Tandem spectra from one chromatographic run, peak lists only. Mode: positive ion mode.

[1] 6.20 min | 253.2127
[253.2133, 999]
[144.0064, 205]
[83.0874, 166]
[213.2094, 150]
[214.0055, 150]
[155.1030, 140]
[229.9922, 122]
[125.1304, 106]
[157.1199, 101]
[140.1510, 99]
[210.8848, 93]
[230.1550, 80]
[221.2610, 44]
[99.9505, 36]

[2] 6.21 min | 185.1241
[131.9730, 999]
[177.0194, 999]
[174.1177, 826]
[169.0838, 813]
[145.1035, 786]
[116.9944, 679]
[179.9821, 653]
[143.0371, 626]
[142.9848, 360]
[162.1104, 186]

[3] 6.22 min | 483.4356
[253.2131, 999]
[254.2143, 229]
[124.0763, 205]
[253.2548, 202]
[80.0549, 196]
[251.1931, 176]
[443.1576, 176]
[415.0428, 158]
[371.1700, 155]
[403.2130, 155]
[481.8108, 152]
[271.2095, 144]
[364.8318, 135]
[255.2328, 129]
[271.2324, 126]
[426.9493, 123]
[449.3183, 123]
[251.1270, 120]

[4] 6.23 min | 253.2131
[253.2140, 999]
[213.2189, 495]
[161.1323, 335]
[111.1168, 320]
[101.0606, 306]
[139.1479, 301]
[83.0820, 276]
[226.0865, 276]
[203.0940, 271]
[219.2224, 271]
[99.1155, 267]
[95.0821, 262]
[193.0034, 257]
[219.0899, 247]
[205.0393, 194]

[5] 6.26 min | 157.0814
[157.0814, 999]
[95.9700, 434]
[100.0716, 426]
[90.9750, 417]
[113.9586, 295]
[125.9589, 52]

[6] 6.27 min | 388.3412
[388.3417, 999]
[132.1014, 250]
[283.2626, 226]
[284.2636, 96]
[150.1096, 54]
[133.1032, 38]
[114.0902, 28]
[340.0533, 16]
[114.1093, 16]
[335.3479, 15]
[88.0708, 14]
[185.8998, 14]
[283.3090, 14]
[126.0347, 13]
[370.3349, 12]
[189.2132, 12]
[305.1032, 11]
[346.9877, 10]

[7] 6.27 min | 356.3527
[356.3507, 999]
[132.9888, 162]
[340.2329, 153]
[220.9443, 146]
[338.2227, 134]
[312.0877, 122]
[299.1562, 115]
[338.3398, 115]
[331.2169, 113]
[203.0965, 101]
[319.1903, 92]
[332.2932, 92]
[332.2243, 89]
[349.3023, 87]
[295.1946, 78]
[334.1948, 78]
[261.1387, 73]
[313.2231, 47]

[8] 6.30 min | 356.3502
[356.3499, 999]
[338.3398, 366]
[280.2338, 327]
[102.0883, 298]
[335.2860, 268]
[331.2983, 259]
[281.1298, 238]
[316.1785, 217]
[257.1384, 213]
[332.2986, 208]
[293.7004, 196]
[288.9229, 187]
[331.2177, 183]
[313.2231, 170]
[131.9751, 166]
[349.9677, 162]

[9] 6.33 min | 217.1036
[217.1033, 999]
[133.9695, 547]
[173.0984, 452]
[159.0918, 396]
[194.9800, 396]
[185.1091, 373]
[169.9895, 333]
[200.9320, 151]
[126.8842, 48]

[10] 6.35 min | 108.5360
[87.0048, 999]
[98.0160, 833]
[96.0080, 733]
[99.0144, 433]
[98.8621, 289]

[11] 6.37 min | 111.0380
[99.0144, 999]
[107.0154, 725]
[89.0136, 628]
[100.0148, 566]
[87.0057, 557]
[88.0223, 513]
[97.0285, 513]
[96.0089, 469]
[99.1351, 141]
[111.0382, 106]

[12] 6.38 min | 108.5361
[96.0051, 999]
[107.0134, 741]

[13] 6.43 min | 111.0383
[99.0106, 999]
[87.0018, 680]
[91.0263, 627]
[100.0081, 627]
[88.0200, 595]

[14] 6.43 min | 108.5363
[96.0071, 999]
[87.0034, 953]
[86.0029, 169]

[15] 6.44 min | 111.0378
[99.0116, 999]
[97.0285, 529]
[86.9995, 479]
[88.0298, 160]

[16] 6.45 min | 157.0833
[97.9885, 999]
[157.0811, 740]
[103.2386, 54]

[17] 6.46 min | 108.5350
[87.0029, 999]
[90.9466, 743]
[98.0101, 615]
[81.1024, 371]
[87.9347, 243]

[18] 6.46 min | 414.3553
[132.1009, 999]
[140.0662, 644]
[80.9467, 596]
[371.2272, 576]
[226.9600, 509]
[309.2726, 452]
[412.1074, 452]
[235.0636, 442]
[315.2003, 423]
[344.2199, 394]
[310.2889, 336]
[355.3440, 259]
[344.7807, 231]
[331.9710, 86]

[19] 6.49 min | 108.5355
[87.0052, 999]
[97.0265, 897]
[107.0154, 717]
[95.1111, 423]
[98.0081, 141]

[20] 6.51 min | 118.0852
[118.0873, 999]

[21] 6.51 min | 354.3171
[354.3216, 999]
[313.2902, 628]
[332.2934, 447]
[131.0041, 409]
[267.0673, 401]
[335.0715, 401]
[333.3019, 394]
[331.3048, 386]
[349.3100, 356]
[169.0449, 340]
[299.1049, 333]
[279.0838, 310]
[215.8736, 303]
[82.9425, 288]
[297.2375, 288]
[326.8977, 288]
[225.1815, 250]
[283.7126, 242]

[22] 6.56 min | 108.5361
[98.5111, 999]
[96.0081, 242]
[106.5204, 232]
[99.5969, 148]
[98.7219, 130]
[98.7555, 80]
[98.9393, 47]

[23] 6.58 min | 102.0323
[88.0212, 999]
[97.0255, 372]
[79.0167, 333]
[89.0400, 241]
[91.0244, 227]
[96.9424, 174]
[97.1206, 68]

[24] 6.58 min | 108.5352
[98.5109, 999]

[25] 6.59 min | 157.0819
[157.0838, 999]
[90.9751, 285]
[139.9204, 218]

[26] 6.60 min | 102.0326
[88.0226, 999]
[97.0261, 720]
[79.0184, 266]
[99.0324, 221]

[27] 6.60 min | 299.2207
[299.2191, 999]
[297.2343, 772]
[258.2846, 524]
[127.1083, 496]
[275.1492, 404]
[221.2817, 397]
[173.1265, 383]
[99.0805, 369]
[140.0640, 312]
[111.1159, 283]
[257.2377, 248]
[169.1200, 149]

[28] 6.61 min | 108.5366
[98.5103, 999]
[97.5149, 321]
[105.5155, 275]
[99.5117, 218]
[89.5059, 210]
[98.6351, 71]
[100.9068, 68]
[98.6786, 46]

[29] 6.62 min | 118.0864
[118.0848, 999]
[82.0109, 228]

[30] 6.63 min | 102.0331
[88.0237, 999]
[79.0148, 501]
[91.0206, 212]
[97.0286, 172]
[88.0411, 145]
[87.9646, 141]

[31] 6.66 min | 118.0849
[118.0865, 999]
[107.5159, 176]

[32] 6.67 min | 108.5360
[87.0004, 999]
[96.0109, 616]
[100.0557, 410]
[98.9492, 123]

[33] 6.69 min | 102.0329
[88.0227, 999]
[79.0156, 700]
[80.0157, 298]
[97.0278, 285]
[86.0582, 246]
[84.9552, 238]
[79.0477, 177]
[99.1233, 173]

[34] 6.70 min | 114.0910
[114.0903, 999]
[113.9671, 385]
[113.0690, 240]
[113.7571, 48]

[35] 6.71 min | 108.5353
[87.0018, 999]
[86.0050, 631]
[96.0082, 551]
[98.0131, 512]
[77.9942, 503]
[97.0147, 503]
[97.8861, 344]

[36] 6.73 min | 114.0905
[114.0915, 999]
[102.5307, 265]

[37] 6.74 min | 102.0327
[88.0220, 999]
[79.0164, 485]
[97.0313, 352]
[91.0262, 270]
[88.0866, 207]
[88.1212, 129]

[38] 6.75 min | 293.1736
[293.1753, 999]
[198.1324, 336]
[231.2478, 336]
[107.0813, 296]
[232.8771, 251]
[125.0280, 211]
[276.0102, 184]
[268.9059, 175]
[192.9451, 161]
[286.9126, 90]
[275.8682, 63]

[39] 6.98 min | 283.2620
[127.1099, 999]
[171.1374, 973]
[265.1813, 715]
[172.1396, 672]
[266.1834, 244]
[128.1137, 197]
[162.9948, 170]
[205.1245, 165]
[152.0871, 159]
[241.8757, 159]
[114.0648, 157]
[163.0735, 157]
[129.1110, 154]
[239.1472, 154]
[109.1073, 141]
[153.0472, 138]
[122.0604, 135]
[149.8131, 125]

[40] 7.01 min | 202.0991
[181.1388, 999]
[158.0408, 540]
[133.9744, 518]
[157.0253, 496]
[151.0129, 481]
[196.0340, 466]
[80.9450, 459]
[153.9588, 451]
[177.9556, 451]
[84.9590, 444]
[143.9588, 437]
[179.1270, 437]
[179.0845, 429]
[103.0691, 414]
[158.0783, 385]
[177.9847, 355]
[200.0936, 215]
[194.9999, 207]

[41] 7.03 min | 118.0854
[118.0852, 999]
[118.1067, 286]
[118.3898, 97]
[118.1931, 79]

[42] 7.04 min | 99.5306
[88.0225, 999]
[99.5296, 156]

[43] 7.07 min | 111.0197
[109.0218, 999]
[87.0043, 864]
[99.0086, 614]
[100.0098, 552]
[95.0104, 385]

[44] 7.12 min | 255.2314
[128.1159, 999]
[194.9498, 885]
[93.0690, 856]
[170.9475, 685]
[228.2468, 585]
[160.0036, 571]
[211.0840, 528]
[185.9136, 414]
[147.1485, 214]
[235.0271, 86]

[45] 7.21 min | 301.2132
[301.2088, 999]
[222.1875, 262]
[299.1154, 201]
[165.1619, 192]
[250.0725, 183]
[281.2434, 183]
[293.0980, 148]

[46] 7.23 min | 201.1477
[201.1473, 999]
[127.1119, 212]
[109.0985, 155]
[145.1217, 113]
[135.9419, 106]
[127.1316, 105]
[89.0612, 95]
[98.0751, 85]
[113.8504, 85]
[128.1167, 71]
[97.0990, 64]
[177.9738, 63]
[103.0740, 54]
[114.9583, 54]
[163.1369, 50]

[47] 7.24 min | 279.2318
[95.0859, 999]
[155.0805, 968]
[109.0975, 812]
[179.1400, 765]
[263.2280, 656]
[261.2294, 640]
[195.1384, 500]
[123.1147, 484]
[223.1663, 453]

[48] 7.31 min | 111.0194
[108.5180, 999]
[88.0037, 622]
[99.5143, 594]
[109.5143, 463]
[99.0106, 442]
[98.5127, 427]
[88.0224, 384]
[99.5295, 369]

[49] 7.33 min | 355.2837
[355.2793, 999]
[169.1355, 320]
[99.0581, 301]
[131.0906, 296]
[332.1378, 267]
[332.3021, 262]
[75.0260, 257]
[313.2869, 257]
[331.2984, 257]
[139.8805, 233]
[331.2110, 233]
[118.0763, 228]
[314.3047, 228]
[303.1863, 223]
[350.3142, 223]
[268.9062, 218]
[220.9358, 213]
[295.9503, 213]

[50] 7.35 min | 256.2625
[256.2617, 999]
[237.9312, 176]
[221.1897, 166]
[219.9998, 134]
[133.0828, 132]
[202.1089, 127]
[173.9496, 125]
[85.0963, 112]
[237.1498, 105]
[80.9484, 100]
[131.9751, 100]
[179.1054, 100]
[196.9783, 98]
[171.1814, 59]
[172.1634, 37]

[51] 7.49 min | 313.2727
[313.2735, 999]
[188.0750, 833]
[90.9809, 744]
[196.8560, 721]
[296.9090, 588]
[171.0309, 566]
[149.0648, 544]
[245.1209, 544]
[204.0841, 522]
[238.1218, 477]

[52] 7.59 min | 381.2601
[379.2814, 999]
[381.2618, 263]
[225.1906, 256]
[355.2318, 252]
[360.7876, 249]
[379.2001, 234]
[338.1685, 209]
[272.0483, 202]
[170.9944, 184]
[274.8755, 184]
[215.1879, 166]
[237.9591, 162]
[325.2072, 162]
[231.0396, 159]
[339.1819, 155]
[188.0095, 148]
[337.1529, 144]
[379.3342, 144]

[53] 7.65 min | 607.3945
[315.1941, 999]
[316.1976, 224]
[317.1976, 116]
[343.2504, 74]
[457.5174, 67]
[168.1157, 62]
[329.8553, 60]
[124.0784, 58]
[269.0201, 56]
[605.1110, 54]
[220.8086, 51]
[137.1336, 50]
[384.0762, 46]
[277.2138, 45]
[216.9147, 44]
[583.7321, 44]
[604.3972, 42]
[379.3106, 41]

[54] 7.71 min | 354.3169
[99.0581, 999]
[354.3158, 959]
[331.3057, 795]
[332.2956, 574]
[117.0718, 488]
[131.0855, 488]
[173.1039, 433]
[312.9562, 425]
[222.9349, 401]
[114.0818, 385]
[151.1447, 385]
[308.9038, 370]
[239.2211, 346]
[290.0565, 346]
[266.2266, 322]
[313.2763, 322]
[337.2112, 307]
[339.2880, 299]

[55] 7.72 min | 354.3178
[331.3016, 999]
[354.3163, 734]
[95.9954, 679]
[253.2989, 585]
[75.0277, 523]
[115.0564, 468]
[313.3008, 468]
[193.9822, 453]
[145.1202, 445]
[351.3194, 437]
[103.0468, 429]
[333.2894, 414]
[332.2962, 398]
[117.0717, 390]
[113.0754, 382]
[314.3010, 312]
[268.0949, 289]
[349.3250, 258]

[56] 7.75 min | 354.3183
[354.3191, 999]
[270.9704, 379]
[289.2038, 362]
[99.0600, 356]
[313.3000, 356]
[121.0631, 327]
[331.3020, 321]
[339.2329, 321]
[332.3080, 316]
[80.9485, 304]
[295.1334, 304]
[129.0749, 281]
[314.2904, 264]
[113.0796, 253]
[131.0838, 247]
[295.3213, 247]
[331.9022, 247]
[229.1065, 207]

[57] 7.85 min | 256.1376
[233.1444, 999]
[174.9923, 926]
[75.0415, 901]
[127.1116, 901]
[231.0244, 901]
[189.0032, 865]
[148.9701, 853]
[191.0034, 853]
[176.9835, 828]
[152.9711, 816]
[128.1190, 755]
[142.9990, 755]
[237.1073, 731]
[246.0616, 731]
[170.9944, 707]
[217.0567, 695]
[85.1010, 682]
[173.0137, 682]

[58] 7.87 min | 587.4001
[201.1485, 999]
[229.1837, 869]
[399.7531, 785]
[401.2566, 649]
[293.0891, 576]
[402.2474, 531]
[301.0890, 429]
[261.1424, 412]
[584.4368, 406]
[155.1413, 395]
[338.7025, 395]
[104.8813, 384]
[216.0579, 384]
[222.1817, 384]
[295.0824, 384]
[338.2115, 384]
[340.6921, 373]
[444.2339, 373]

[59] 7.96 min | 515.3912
[515.3933, 999]
[395.3082, 66]
[449.1330, 60]
[133.0831, 58]
[117.0934, 51]
[513.2734, 51]
[386.2303, 50]
[395.2766, 47]
[508.3265, 47]
[506.2176, 46]
[245.0711, 45]
[249.1180, 41]
[452.5099, 40]
[232.9594, 39]
[140.0664, 39]
[264.9309, 39]
[288.9506, 39]
[429.2570, 39]

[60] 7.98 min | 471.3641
[471.3645, 999]
[468.3993, 64]
[347.0176, 56]
[122.0692, 55]
[258.2524, 55]
[401.7848, 55]
[375.3640, 52]
[275.1555, 51]
[216.0401, 51]
[451.3889, 42]
[411.0063, 39]
[336.8571, 36]
[405.8316, 36]
[429.0629, 36]
[431.7975, 36]
[181.9475, 35]
[346.7103, 35]
[349.2655, 35]

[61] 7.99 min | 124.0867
[124.0851, 999]
[98.9670, 165]
[94.8922, 155]

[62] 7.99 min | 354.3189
[354.3189, 999]
[313.2866, 602]
[331.2967, 357]
[332.3042, 321]
[75.0243, 261]
[77.0054, 233]
[206.2023, 233]
[131.0872, 221]
[111.0634, 209]
[99.0600, 197]
[207.1568, 189]
[117.0696, 185]
[295.1402, 185]
[349.3064, 185]
[216.9293, 180]
[107.9657, 173]
[350.3103, 173]
[147.0810, 165]

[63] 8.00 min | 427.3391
[427.3374, 999]
[279.9578, 95]
[187.9520, 93]
[359.1653, 92]
[425.3523, 81]
[255.0483, 79]
[409.1784, 73]
[143.1463, 67]
[425.2744, 64]
[385.1873, 63]
[398.2062, 61]
[382.8264, 56]
[82.9424, 55]
[263.2311, 55]
[423.3742, 55]
[330.8995, 51]
[387.0584, 51]
[271.1699, 47]

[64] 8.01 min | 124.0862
[124.0853, 999]
[111.5416, 242]
[79.0512, 205]
[92.5212, 124]

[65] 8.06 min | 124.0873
[124.0866, 999]
[123.1171, 124]
[124.0386, 124]
[123.0729, 118]

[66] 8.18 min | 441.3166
[441.3154, 999]
[391.2000, 369]
[107.9637, 310]
[359.2446, 310]
[346.7956, 290]
[169.0372, 266]
[168.0323, 261]
[339.2147, 256]
[128.9529, 246]
[295.8750, 226]
[152.0038, 221]
[184.8931, 221]
[437.2594, 197]
[310.8355, 177]
[439.4405, 172]
[401.2670, 162]
[397.8852, 157]
[384.0140, 118]

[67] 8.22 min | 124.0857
[124.0863, 999]
[99.9366, 85]
[100.0379, 38]

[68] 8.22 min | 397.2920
[397.2923, 999]
[395.2699, 538]
[395.3484, 312]
[302.8009, 298]
[355.7941, 269]
[337.2734, 255]
[174.0049, 230]
[395.3001, 226]
[263.2379, 207]
[351.8377, 207]
[367.2012, 202]
[293.2820, 197]
[197.0540, 144]
[137.0825, 139]
[354.2695, 139]

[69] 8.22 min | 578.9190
[311.2918, 999]
[301.0819, 396]
[216.9295, 385]
[573.3896, 385]
[578.9218, 374]
[570.4094, 363]
[572.3707, 352]
[144.0732, 346]
[177.1105, 340]
[312.2908, 324]
[313.3060, 324]
[576.3416, 324]
[226.9452, 318]
[177.1581, 307]
[572.9064, 301]
[155.0955, 296]
[507.3228, 279]
[349.8381, 268]

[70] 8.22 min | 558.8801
[311.2939, 999]
[312.2928, 213]
[548.3953, 201]
[313.3081, 165]
[558.8755, 158]
[188.1022, 139]
[550.3792, 133]
[315.9174, 131]
[287.1420, 129]
[210.1118, 124]
[214.1364, 124]
[406.2405, 124]
[342.1908, 118]
[219.8999, 116]
[278.9080, 114]
[334.2062, 114]
[276.1558, 106]
[407.3110, 106]

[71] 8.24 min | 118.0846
[118.0863, 999]
[100.8688, 140]
[100.9088, 58]

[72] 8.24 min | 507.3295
[507.3274, 999]
[346.8771, 284]
[127.1084, 280]
[184.8904, 270]
[107.9678, 243]
[181.0893, 229]
[216.0461, 225]
[505.3323, 225]
[429.0755, 211]
[465.1674, 202]
[306.8946, 192]
[332.6742, 192]
[229.0103, 188]
[491.4322, 174]
[297.0183, 170]
[337.1127, 165]
[460.1580, 160]
[397.8060, 156]

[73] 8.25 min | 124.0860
[124.0868, 999]
[124.1072, 336]
[124.0430, 178]
[124.1516, 83]

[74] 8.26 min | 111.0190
[100.0119, 999]
[97.0106, 423]
[89.0023, 410]
[98.0081, 351]
[98.9590, 238]
[88.0018, 79]

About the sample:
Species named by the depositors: Homo sapiens
MS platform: maXis
Study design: Personal beauty products brought in by volunteers were analysed by LC-MS/MS to catalogue ingredients that later appear on skin. The products were sampled before the study (T0) and when volunteers returned to their normal routine (weeks 7-9). Each run is one product from one volunteer.
Method: UPLC-Q-TOF maXis positive mode
Material: personal beauty product
Dataset: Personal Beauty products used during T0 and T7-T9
